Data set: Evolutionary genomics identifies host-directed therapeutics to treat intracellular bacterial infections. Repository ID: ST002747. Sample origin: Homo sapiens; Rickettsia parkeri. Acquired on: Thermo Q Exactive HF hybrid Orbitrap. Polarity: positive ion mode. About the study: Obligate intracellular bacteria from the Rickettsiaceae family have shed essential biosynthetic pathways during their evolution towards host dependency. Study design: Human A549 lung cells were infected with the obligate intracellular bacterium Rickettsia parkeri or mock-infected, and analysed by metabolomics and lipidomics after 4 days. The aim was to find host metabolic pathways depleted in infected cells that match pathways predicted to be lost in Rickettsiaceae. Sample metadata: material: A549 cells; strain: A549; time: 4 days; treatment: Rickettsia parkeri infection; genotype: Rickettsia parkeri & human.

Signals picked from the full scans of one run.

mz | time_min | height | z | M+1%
149.0575 | 8.77 | 1.0e6 | - | -
85.0478 | 8.77 | 9.6e5 | - | -
131.0338 | 8.77 | 7.0e5 | - | -
295.1135 | 8.77 | 5.6e5 | - | -
171.0764 | 8.77 | 4.7e5 | - | -
85.0284 | 8.77 | 4.1e5 | - | -
298.1322 | 8.77 | 3.8e5 | - | -
628.3295 | 8.77 | 2.7e5 | - | -
104.0675 | 8.77 | 2.4e5 | - | -
148.5682 | 8.77 | 2.2e5 | - | -
148.0713 | 8.78 | 4.6e5 | - | -
146.1652 | 8.78 | 3.4e5 | - | -
147.5550 | 8.78 | 2.8e5 | - | -
104.0706 | 8.78 | 2.7e5 | - | -
211.1328 | 8.78 | 2.5e5 | - | -
621.3359 | 8.78 | 1.7e6 | 2 | 74
192.0242 | 8.78 | 5.2e5 | - | -
362.0220 | 8.78 | 3.7e5 | - | -
304.1501 | 8.78 | 3.1e5 | - | -
354.1289 | 8.78 | 2.3e5 | - | -
360.1413 | 8.78 | 2.2e5 | - | -
114.0550 | 8.79 | 5.2e5 | - | -
86.0601 | 8.79 | 2.7e5 | - | -
214.0320 | 8.80 | 2.5e5 | - | -
221.1133 | 8.80 | 1.1e6 | - | -
190.1822 | 8.80 | 7.5e5 | - | -
214.0591 | 8.80 | 4.4e5 | - | -
270.1642 | 8.80 | 2.6e5 | - | -
141.0659 | 8.80 | 2.5e5 | - | -
177.0869 | 8.81 | 2.2e6 | - | -
116.0706 | 8.81 | 1.4e6 | - | -
177.1000 | 8.81 | 1.1e6 | - | -
166.1204 | 8.81 | 7.9e5 | - | -
115.0866 | 8.81 | 7.3e5 | - | -
214.0773 | 8.81 | 7.2e5 | - | -
133.0971 | 8.81 | 4.7e5 | - | -
160.0736 | 8.81 | 2.7e5 | - | -
184.1501 | 8.81 | 2.3e5 | - | -
214.1087 | 8.81 | 2.2e5 | - | -
373.1805 | 8.82 | 1.0e6 | - | -
214.1014 | 8.82 | 6.3e5 | - | -
70.0652 | 8.82 | 4.9e5 | - | -
214.1052 | 8.82 | 3.4e5 | - | -
358.2422 | 8.82 | 3.2e5 | - | -
205.1290 | 8.82 | 2.6e5 | - | -
74.0964 | 8.83 | 1.8e6 | 1 | 6
790.9279 | 8.83 | 2.6e5 | - | -
117.1023 | 8.83 | 8.5e5 | - | -
210.1576 | 8.83 | 5.2e5 | - | -
187.4524 | 8.83 | 3.8e5 | - | -
188.9031 | 8.83 | 3.7e5 | - | -
220.0668 | 8.83 | 3.3e5 | - | -
525.8061 | 8.83 | 2.1e5 | - | -
294.1811 | 8.84 | 9.7e5 | 1 | 20
328.1503 | 8.84 | 6.9e5 | 1 | 16
112.1121 | 8.84 | 6.2e5 | - | -
182.1404 | 8.84 | 5.9e5 | - | -
798.9397 | 8.84 | 5.8e5 | 2 | 84
198.1765 | 8.84 | 3.0e5 | - | -
176.1468 | 8.84 | 2.6e5 | - | -
88.1121 | 8.84 | 2.6e5 | - | -
728.4404 | 8.84 | 2.4e5 | - | -
762.4245 | 8.84 | 2.4e5 | - | -
199.0692 | 8.84 | 2.4e5 | - | -
230.1135 | 8.85 | 2.6e6 | - | -
790.4266 | 8.85 | 3.3e5 | - | -
380.1662 | 8.85 | 3.2e5 | - | -
77.0390 | 8.85 | 4.2e5 | - | -
203.0527 | 8.85 | 2.5e5 | - | -
93.0738 | 8.86 | 2.0e6 | - | -
619.3185 | 8.86 | 6.0e5 | 1 | 50
222.0973 | 8.86 | 5.3e5 | - | -
539.3082 | 8.86 | 3.3e5 | 3 | 136
391.1584 | 8.86 | 3.0e5 | - | -
226.0798 | 8.86 | 2.3e5 | - | -
74.0965 | 8.87 | 1.8e6 | - | -
238.0450 | 8.87 | 1.6e6 | 1 | 5
106.0863 | 8.87 | 1.6e6 | - | -
474.2874 | 8.87 | 8.5e5 | 2 | 47
102.1277 | 8.87 | 7.5e5 | - | -
204.0980 | 8.87 | 6.8e5 | - | -
302.1346 | 8.87 | 4.9e5 | - | -
198.0524 | 8.87 | 3.9e5 | - | -
133.0801 | 8.87 | 3.9e5 | - | -
354.2134 | 8.87 | 2.8e5 | - | -
431.1189 | 8.87 | 2.8e5 | - | -
214.0299 | 8.87 | 2.2e5 | - | -
322.1066 | 8.88 | 3.2e5 | - | -
214.0697 | 8.88 | 2.3e5 | - | -
278.1603 | 8.89 | 3.1e5 | - | -
329.2059 | 8.89 | 3.0e5 | - | -
374.1555 | 8.89 | 2.9e5 | - | -
312.1665 | 8.89 | 2.5e5 | - | -
373.2557 | 8.89 | 2.4e5 | - | -
365.1054 | 8.89 | 1.6e6 | 1 | 12
114.0662 | 8.89 | 1.2e6 | - | -
345.2244 | 8.89 | 6.5e5 | - | -
472.6088 | 8.89 | 5.7e5 | 3 | 88
493.2789 | 8.89 | 5.2e5 | 2 | 63
292.1027 | 8.89 | 4.8e5 | - | -
260.0270 | 8.89 | 3.0e5 | - | -
260.1240 | 8.89 | 2.3e5 | - | -
332.0951 | 8.90 | 1.6e6 | 1 | 13
564.3176 | 8.90 | 9.9e5 | 2 | 64
114.0914 | 8.90 | 9.8e5 | - | -
130.0499 | 8.90 | 7.5e5 | - | -
711.3543 | 8.90 | 4.3e5 | 1 | 42
274.0921 | 8.90 | 4.3e5 | 1 | 21
787.4762 | 8.90 | 3.3e5 | 2 | 108
305.1243 | 8.90 | 2.3e5 | - | -
280.0922 | 8.90 | 2.2e5 | - | -
260.1968 | 8.91 | 9.8e5 | 1 | 12
182.9851 | 8.91 | 8.6e5 | 1 | 7
241.0795 | 8.91 | 5.0e5 | - | -
124.0870 | 8.91 | 4.1e5 | - | -
702.3782 | 8.91 | 3.1e5 | 1 | 38
204.1476 | 8.94 | 2.5e6 | 1 | 3
402.0941 | 8.94 | 1.2e6 | 1 | 15
423.7284 | 8.94 | 2.7e5 | 2 | 51
360.1500 | 8.94 | 9.0e5 | - | -
158.1288 | 8.94 | 5.5e5 | - | -
833.4588 | 8.94 | 5.3e5 | 3 | 132
225.1323 | 8.94 | 4.7e5 | - | -
343.1237 | 8.94 | 3.2e5 | - | -
196.1802 | 8.94 | 2.5e5 | - | -
332.6924 | 8.94 | 2.3e5 | 2 | 63
214.1459 | 8.95 | 2.6e5 | - | -
214.1016 | 8.96 | 7.1e5 | - | -
77.0391 | 8.96 | 4.9e5 | - | -
142.9481 | 8.96 | 3.9e5 | - | -
312.1164 | 8.96 | 4.0e5 | - | -
216.9848 | 8.97 | 3.2e5 | - | -
577.8521 | 8.97 | 2.6e5 | 2 | 54
168.0767 | 8.98 | 7.6e5 | 1 | 8
195.0030 | 8.98 | 5.6e5 | - | -
214.0738 | 8.98 | 3.7e5 | - | -
173.0209 | 8.99 | 2.2e6 | 1 | 4
74.0964 | 8.99 | 1.8e6 | - | -
98.9842 | 8.99 | 1.4e6 | - | -
133.0608 | 8.99 | 1.1e6 | - | -
367.1210 | 8.99 | 7.3e5 | 1 | 22
577.3505 | 8.99 | 4.7e5 | 1 | 30
251.1234 | 8.99 | 3.8e5 | - | -
716.3990 | 8.99 | 3.1e5 | - | -
141.9586 | 8.99 | 3.0e5 | - | -
655.8386 | 8.99 | 2.9e5 | 2 | 67
184.0581 | 8.99 | 2.8e5 | - | -
488.2351 | 8.99 | 2.8e5 | - | -
362.1656 | 8.99 | 2.3e5 | - | -
122.0812 | 9.00 | 2.3e6 | 1 | 6
370.0522 | 9.00 | 1.2e6 | 1 | 12
389.1781 | 9.00 | 2.9e5 | - | -
134.0812 | 9.00 | 2.5e5 | - | -
712.0483 | 9.00 | 2.4e5 | 3 | 105
234.0971 | 9.00 | 2.3e5 | - | -
542.0658 | 9.00 | 2.2e5 | - | -
695.1329 | 9.00 | 2.9e5 | 1 | 22
392.0340 | 9.00 | 2.6e5 | - | -
136.0618 | 9.01 | 9.1e5 | - | -
177.0869 | 9.01 | 8.7e5 | - | -
405.1979 | 9.01 | 3.9e5 | - | -
170.0118 | 9.01 | 3.6e5 | - | -
845.4732 | 9.01 | 2.5e5 | - | -
74.0965 | 9.02 | 1.7e6 | - | -
634.6075 | 9.02 | 2.6e5 | - | -
174.1600 | 9.02 | 2.2e5 | - | -
634.3568 | 9.03 | 4.0e5 | 2 | 45
196.1594 | 9.03 | 2.2e5 | - | -
77.0221 | 9.03 | 1.9e6 | - | -
655.1542 | 9.03 | 8.0e5 | 1 | 30
162.0220 | 9.03 | 4.0e5 | - | -
248.1241 | 9.03 | 3.9e5 | - | -
218.1136 | 9.03 | 3.9e5 | - | -
414.2708 | 9.03 | 3.0e5 | - | -
222.1164 | 9.03 | 2.8e5 | - | -
179.0485 | 9.04 | 1.8e6 | 1 | 6
637.1570 | 9.04 | 8.3e5 | 1 | 22
487.7851 | 9.04 | 8.0e5 | 2 | 42
333.1766 | 9.04 | 6.3e5 | - | -
233.0590 | 9.04 | 5.9e5 | - | -
732.7475 | 9.04 | 4.5e5 | 3 | 140
830.9925 | 9.04 | 3.8e5 | 2 | 99
357.2498 | 9.04 | 2.3e5 | - | -
291.0646 | 9.04 | 2.2e5 | - | -
77.0213 | 9.05 | 1.9e6 | - | -
741.9086 | 9.05 | 2.4e6 | 2 | 50
741.6580 | 9.05 | 1.7e6 | 2 | 131
426.7380 | 9.05 | 1.4e6 | 2 | 33
114.0914 | 9.05 | 9.3e5 | - | -
868.4103 | 9.05 | 5.7e5 | 3 | 104
359.2400 | 9.05 | 5.6e5 | - | -
293.1658 | 9.05 | 4.4e5 | 2 | 31
359.2648 | 9.05 | 3.7e5 | - | -
816.1059 | 9.05 | 2.8e5 | 2 | 137
799.4493 | 9.05 | 2.8e5 | 2 | 152
107.0703 | 9.05 | 2.3e5 | - | -
251.0695 | 9.06 | 1.9e6 | 1 | 10
205.0818 | 9.06 | 9.1e5 | - | -
635.3615 | 9.06 | 8.3e5 | 2 | 56
355.7554 | 9.06 | 4.5e5 | 2 | 34
816.2734 | 9.06 | 2.4e5 | 3 | 160
538.1815 | 9.06 | 2.2e5 | - | -
447.1722 | 9.07 | 8.7e5 | 1 | 23
214.0799 | 9.07 | 5.9e5 | - | -
361.1716 | 9.07 | 3.6e5 | - | -
253.0794 | 9.08 | 4.3e5 | - | -
608.2560 | 9.08 | 2.7e5 | 1 | 40
77.0390 | 9.09 | 4.2e5 | - | -
151.0793 | 9.09 | 4.0e5 | - | -
147.0764 | 9.09 | 3.8e5 | - | -
515.0075 | 9.09 | 2.8e5 | - | -
249.1080 | 9.10 | 2.0e6 | - | -
74.0965 | 9.10 | 1.8e6 | - | -
347.0249 | 9.10 | 7.2e5 | - | -
493.0257 | 9.10 | 4.7e5 | - | -
207.0975 | 9.10 | 3.1e5 | - | -
118.0863 | 9.10 | 1.8e6 | - | -
503.2736 | 9.10 | 1.3e6 | 2 | 70
628.8245 | 9.10 | 1.3e6 | 2 | 65
97.0284 | 9.10 | 1.1e6 | - | -
114.0914 | 9.10 | 9.8e5 | - | -
198.0889 | 9.10 | 8.1e5 | - | -
271.0746 | 9.10 | 4.7e5 | - | -
150.9790 | 9.10 | 3.7e5 | - | -
196.0736 | 9.10 | 3.5e5 | - | -
156.0419 | 9.11 | 2.1e6 | - | -
168.9895 | 9.11 | 1.6e6 | - | -
184.7768 | 9.11 | 1.6e6 | - | -
183.3736 | 9.11 | 1.5e6 | - | -
342.0697 | 9.11 | 1.4e6 | - | -
231.0264 | 9.11 | 5.7e5 | - | -
186.0163 | 9.11 | 3.8e5 | - | -
414.0925 | 9.12 | 7.4e5 | - | -
423.0199 | 9.12 | 6.7e5 | - | -
104.1070 | 9.12 | 5.3e5 | - | -
557.3298 | 9.12 | 4.8e5 | - | -
80.9741 | 9.12 | 4.2e5 | - | -
440.0463 | 9.12 | 3.9e5 | - | -
248.0530 | 9.12 | 2.8e5 | - | -
60.0811 | 9.12 | 2.3e5 | - | -
279.1679 | 9.12 | 1.7e6 | 2 | 25
249.0538 | 9.12 | 9.6e5 | - | -
304.0321 | 9.12 | 6.6e5 | - | -
186.0524 | 9.12 | 3.1e5 | - | -
140.0107 | 9.13 | 1.3e6 | - | -
392.9146 | 9.13 | 9.5e5 | - | -
294.1811 | 9.13 | 8.4e5 | - | -
536.2989 | 9.13 | 4.4e5 | - | -
282.0503 | 9.13 | 3.9e5 | - | -
218.1134 | 9.14 | 6.1e5 | - | -
177.0871 | 9.14 | 4.8e5 | - | -
288.2029 | 9.14 | 2.2e6 | 1 | 17
557.3414 | 9.14 | 6.9e5 | - | -
133.0607 | 9.14 | 4.3e5 | - | -
90.0914 | 9.14 | 3.7e5 | - | -
463.7473 | 9.14 | 3.4e5 | - | -
626.3610 | 9.14 | 3.4e5 | - | -
235.0924 | 9.14 | 2.7e5 | - | -
260.1968 | 9.15 | 2.4e6 | 1 | 15
313.6846 | 9.15 | 8.4e5 | - | -
409.9412 | 9.15 | 5.9e5 | - | -
311.9643 | 9.15 | 5.7e5 | - | -
74.0237 | 9.15 | 4.1e5 | - | -
345.2242 | 9.15 | 3.5e5 | - | -
703.8715 | 9.15 | 2.2e5 | - | -
507.9180 | 9.16 | 7.3e5 | - | -
252.1076 | 9.16 | 5.4e5 | - | -
490.8917 | 9.16 | 5.0e5 | - | -
88.0393 | 9.16 | 1.8e6 | - | -
116.0342 | 9.16 | 9.1e5 | - | -
294.9378 | 9.16 | 7.2e5 | - | -
199.1316 | 9.16 | 5.7e5 | - | -
187.0001 | 9.16 | 4.7e5 | - | -
288.2280 | 9.16 | 4.4e5 | - | -
204.1475 | 9.16 | 3.7e5 | - | -
406.2321 | 9.17 | 1.0e6 | 2 | 45
317.2181 | 9.17 | 3.3e5 | - | -
428.0365 | 9.18 | 5.5e5 | - | -
645.3926 | 9.18 | 5.2e5 | 1 | 21
375.2235 | 9.18 | 4.8e5 | - | -
186.1236 | 9.18 | 4.5e5 | - | -
454.1822 | 9.18 | 4.5e5 | - | -
213.9875 | 9.18 | 4.1e5 | - | -
116.0107 | 9.19 | 1.5e6 | - | -
146.9803 | 9.19 | 3.6e5 | - | -
605.8947 | 9.19 | 3.5e5 | - | -
347.2290 | 9.19 | 3.0e5 | - | -
207.0975 | 9.19 | 1.0e6 | - | -
323.2000 | 9.20 | 1.2e6 | 2 | 32
77.0390 | 9.20 | 3.7e5 | - | -
114.0662 | 9.20 | 2.2e5 | - | -
474.2922 | 9.21 | 5.8e5 | 1 | 24
74.0964 | 9.21 | 1.4e6 | - | -
248.1240 | 9.21 | 2.9e5 | - | -
142.9480 | 9.21 | 2.4e5 | - | -
835.0871 | 9.21 | 2.3e5 | - | -
163.0713 | 9.22 | 1.0e6 | - | -
349.0542 | 9.22 | 8.0e5 | 1 | 12
144.9821 | 9.22 | 6.6e5 | - | -
277.1028 | 9.22 | 6.4e5 | 1 | 12
834.4187 | 9.22 | 2.4e5 | - | -
214.1051 | 9.23 | 2.9e5 | - | -
154.0167 | 9.23 | 2.2e5 | - | -
191.0661 | 9.24 | 8.8e5 | - | -
204.0978 | 9.24 | 3.4e5 | - | -
834.7533 | 9.24 | 2.9e5 | - | -
263.0525 | 9.24 | 2.4e5 | - | -
835.4202 | 9.24 | 2.3e5 | - | -
472.0292 | 9.25 | 1.1e6 | 2 | 49
328.6955 | 9.25 | 9.7e5 | 2 | 39
343.2030 | 9.25 | 6.2e5 | 2 | 40
190.0822 | 9.25 | 4.2e5 | - | -
319.1399 | 9.25 | 3.8e5 | - | -
250.1528 | 9.25 | 3.0e5 | - | -
255.1451 | 9.26 | 1.3e6 | 1 | 11
175.1441 | 9.26 | 8.8e5 | 1 | 8
472.2797 | 9.26 | 8.8e5 | 2 | 29
211.0382 | 9.26 | 7.5e5 | - | -
276.1188 | 9.26 | 5.7e5 | - | -
629.0361 | 9.26 | 3.8e5 | 3 | 100
189.1346 | 9.26 | 3.7e5 | - | -
198.1764 | 9.26 | 2.2e5 | - | -
343.2340 | 9.26 | 4.4e5 | 1 | 21
172.1205 | 9.26 | 3.7e5 | - | -
278.1533 | 9.26 | 2.4e5 | - | -
331.2086 | 9.26 | 2.3e5 | - | -
438.7742 | 9.26 | 2.2e5 | 2 | 58
569.3292 | 9.27 | 6.6e5 | 1 | 24
338.1822 | 9.27 | 5.5e5 | 1 | 13
553.2819 | 9.27 | 2.9e5 | 2 | 65
329.6794 | 9.27 | 2.7e5 | 2 | 32
450.2633 | 9.27 | 2.6e5 | 2 | 43
351.2006 | 9.27 | 2.2e5 | - | -
74.0964 | 9.28 | 1.3e6 | - | -
235.0923 | 9.28 | 7.4e5 | 1 | 9
130.0863 | 9.28 | 4.5e5 | - | -
274.1872 | 9.29 | 2.6e6 | 1 | 13
97.0284 | 9.29 | 5.9e5 | - | -
123.5943 | 9.29 | 4.8e5 | - | -
262.1033 | 9.30 | 4.5e5 | - | -
324.7006 | 9.30 | 2.7e5 | - | -
204.0978 | 9.31 | 4.7e5 | - | -
163.0713 | 9.31 | 4.5e5 | - | -
185.1158 | 9.31 | 3.5e5 | - | -
288.1758 | 9.31 | 3.0e5 | 2 | 33
534.9403 | 9.31 | 2.5e5 | 3 | 110
234.1083 | 9.32 | 5.1e5 | - | -
214.1458 | 9.32 | 2.5e5 | - | -
72.0808 | 9.32 | 9.8e5 | - | -
157.1349 | 9.32 | 4.6e5 | - | -
676.1620 | 9.32 | 3.9e5 | - | -
760.4298 | 9.32 | 3.0e5 | - | -
772.8021 | 9.32 | 2.7e5 | - | -
407.7660 | 9.32 | 2.3e5 | - | -
676.4956 | 9.32 | 2.3e5 | - | -
303.2027 | 9.32 | 2.3e5 | - | -
773.0523 | 9.32 | 2.3e5 | - | -
675.9389 | 9.32 | 2.2e5 | 3 | 148
687.0478 | 9.32 | 2.2e5 | - | -
772.6770 | 9.32 | 2.2e5 | 2 | 72
89.1073 | 9.33 | 1.5e6 | - | -
676.6813 | 9.33 | 3.2e5 | - | -
869.0632 | 9.33 | 2.2e5 | - | -
238.0920 | 9.34 | 9.1e5 | - | -
760.5550 | 9.34 | 5.8e5 | - | -
310.1759 | 9.34 | 4.2e5 | 1 | 15
677.3497 | 9.34 | 3.2e5 | - | -
356.1926 | 9.34 | 2.9e5 | - | -
784.9239 | 9.34 | 2.6e5 | - | -
106.0499 | 9.34 | 2.4e5 | - | -
785.1766 | 9.34 | 2.4e5 | - | -
242.6419 | 9.35 | 2.5e6 | 2 | 23
263.0872 | 9.35 | 7.6e5 | 1 | 8
760.6810 | 9.35 | 5.1e5 | - | -
275.1348 | 9.35 | 2.9e5 | - | -
389.2140 | 9.35 | 2.8e5 | - | -
681.0074 | 9.35 | 2.5e5 | 3 | 119
688.8882 | 9.35 | 2.5e5 | 2 | 85
214.1016 | 9.35 | 8.1e5 | - | -
255.0643 | 9.35 | 4.9e5 | - | -
301.1521 | 9.35 | 3.1e5 | - | -
214.0305 | 9.35 | 3.0e5 | - | -
760.9317 | 9.35 | 2.8e5 | - | -
74.0964 | 9.36 | 1.4e6 | - | -
467.7646 | 9.36 | 5.8e5 | 2 | 39
677.0162 | 9.36 | 3.7e5 | - | -
760.3050 | 9.36 | 2.7e5 | 2 | 112
356.1658 | 9.36 | 2.5e5 | 2 | 47
214.0800 | 9.37 | 8.4e5 | - | -
213.6392 | 9.37 | 3.8e5 | - | -
214.0738 | 9.37 | 3.3e5 | - | -
207.6390 | 9.37 | 2.4e5 | - | -
118.0862 | 9.38 | 1.7e6 | - | -
309.1291 | 9.38 | 1.2e6 | 1 | 14
447.2423 | 9.38 | 8.1e5 | 2 | 47
184.0655 | 9.38 | 5.3e5 | - | -
606.3715 | 9.38 | 5.1e5 | 2 | 72
276.1190 | 9.38 | 3.3e5 | - | -
209.1390 | 9.38 | 9.5e5 | 2 | 17
161.1284 | 9.38 | 9.4e5 | 1 | 10
